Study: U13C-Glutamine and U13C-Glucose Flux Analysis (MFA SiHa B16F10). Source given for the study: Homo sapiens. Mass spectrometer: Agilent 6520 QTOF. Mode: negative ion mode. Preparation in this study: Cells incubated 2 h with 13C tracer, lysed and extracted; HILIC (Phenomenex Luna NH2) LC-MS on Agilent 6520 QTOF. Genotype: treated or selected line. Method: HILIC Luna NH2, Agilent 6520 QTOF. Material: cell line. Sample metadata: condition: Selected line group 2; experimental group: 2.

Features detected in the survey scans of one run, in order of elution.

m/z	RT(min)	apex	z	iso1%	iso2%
276.927	22.79	1.6e3	-	-	-
216.917	22.79	1.3e3	-	-	-
285.093	22.79	1.1e3	-	-	-
340.894	22.81	1.6e3	-	-	-
433.297	22.81	1.4e3	-	-	-
177.038	22.81	1.2e3	-	-	-
664.780	22.81	1.1e3	-	-	-
271.880	22.81	1.1e3	-	-	-
516.832	22.83	1.5e3	-	-	-
438.883	22.83	1.1e3	-	-	-
478.840	22.84	1.6e3	-	-	-
195.031	22.84	1.6e3	-	-	-
309.084	22.84	1.4e3	-	-	-
553.814	22.86	1.8e3	-	-	-
491.801	22.86	1.3e3	-	-	-
175.955	22.88	1.4e3	-	-	-
521.845	22.89	1.7e3	-	-	-
350.911	22.89	1.3e3	-	-	-
253.021	22.91	2.1e3	-	-	-
735.775	22.91	1.1e3	-	-	-
596.818	22.93	3.3e3	-	-	-
362.896	22.93	1.6e3	-	-	-
543.848	22.94	1.5e3	-	-	-
309.086	22.94	1.2e3	-	-	-
193.054	22.94	1.2e3	-	-	-
698.763	22.94	1.2e3	-	-	-
373.861	22.94	1.1e3	-	-	-
681.792	22.96	2.5e3	-	-	-
356.994	22.96	1.7e3	-	-	-
195.934	22.96	1.4e3	-	-	-
196.908	22.98	3.2e3	-	-	-
554.816	22.98	1.9e3	-	-	-
208.073	22.98	1.3e3	-	-	-
786.760	22.98	1.2e3	-	-	-
195.908	22.99	2.0e3	-	-	-
174.060	22.99	1.8e3	-	-	-
595.800	23.01	1.8e3	-	-	-
317.891	23.03	2.0e3	-	-	-
348.861	23.03	1.4e3	-	-	-
561.828	23.03	1.3e3	-	-	-
408.828	23.04	1.5e3	-	-	-
358.880	23.06	2.7e3	-	-	-
674.792	23.06	1.2e3	-	-	-
491.804	23.08	1.3e3	-	-	-
726.791	23.08	1.1e3	-	-	-
576.819	23.09	1.1e3	-	-	-
176.927	23.11	3.1e3	-	-	-
516.820	23.11	1.7e3	-	-	-
233.042	23.11	1.6e3	-	-	-
260.919	23.13	3.2e3	-	-	-
195.032	23.13	1.5e3	-	-	-
562.839	23.16	1.6e3	-	-	-
295.887	23.16	1.2e3	-	-	-
459.826	23.18	1.2e3	-	-	-
252.921	23.18	1.1e3	-	-	-
786.755	23.18	1.1e3	-	-	-
255.232	23.19	1.8e3	-	-	-
141.016	23.19	1.6e3	-	-	-
606.000	23.19	1.5e3	-	-	-
283.265	23.19	1.2e3	-	-	-
762.765	23.21	1.9e3	-	-	-
863.741	23.21	1.2e3	-	-	-
433.296	23.21	1.1e3	-	-	-
595.805	23.23	2.0e3	-	-	-
726.788	23.23	1.4e3	-	-	-
198.954	23.24	1.6e3	-	-	-
216.915	23.24	1.3e3	-	-	-
778.773	23.24	1.3e3	-	-	-
198.955	23.26	1.5e3	-	-	-
716.760	23.28	1.6e3	-	-	-
285.096	23.28	1.2e3	-	-	-
443.865	23.28	1.2e3	-	-	-
603.814	23.28	1.2e3	-	-	-
175.954	23.28	1.2e3	-	-	-
786.765	23.28	1.1e3	-	-	-
623.822	23.33	1.9e3	-	-	-
330.848	23.33	1.9e3	-	-	-
376.853	23.33	1.1e3	-	-	-
597.821	23.34	1.8e3	-	-	-
983.011	23.34	1.3e3	-	-	-
698.755	23.34	1.1e3	-	-	-
443.869	23.36	1.2e3	-	-	-
392.850	23.38	1.6e3	-	-	-
624.818	23.38	1.3e3	-	-	-
562.833	23.39	1.3e3	-	-	-
438.882	23.39	1.2e3	-	-	-
175.958	23.39	1.1e3	-	-	-
208.935	23.41	1.5e3	-	-	-
622.822	23.43	3.4e3	-	-	-
254.957	23.43	2.1e3	-	-	-
348.856	23.44	1.4e3	-	-	-
683.789	23.46	2.2e3	-	-	-
174.058	23.46	2.0e3	-	-	-
478.840	23.46	1.9e3	-	-	-
381.905	23.46	1.6e3	-	-	-
576.820	23.48	1.2e3	-	-	-
417.869	23.48	1.1e3	-	-	-
538.803	23.49	1.4e3	-	-	-
195.906	23.51	1.8e3	-	-	-
320.886	23.51	1.7e3	-	-	-
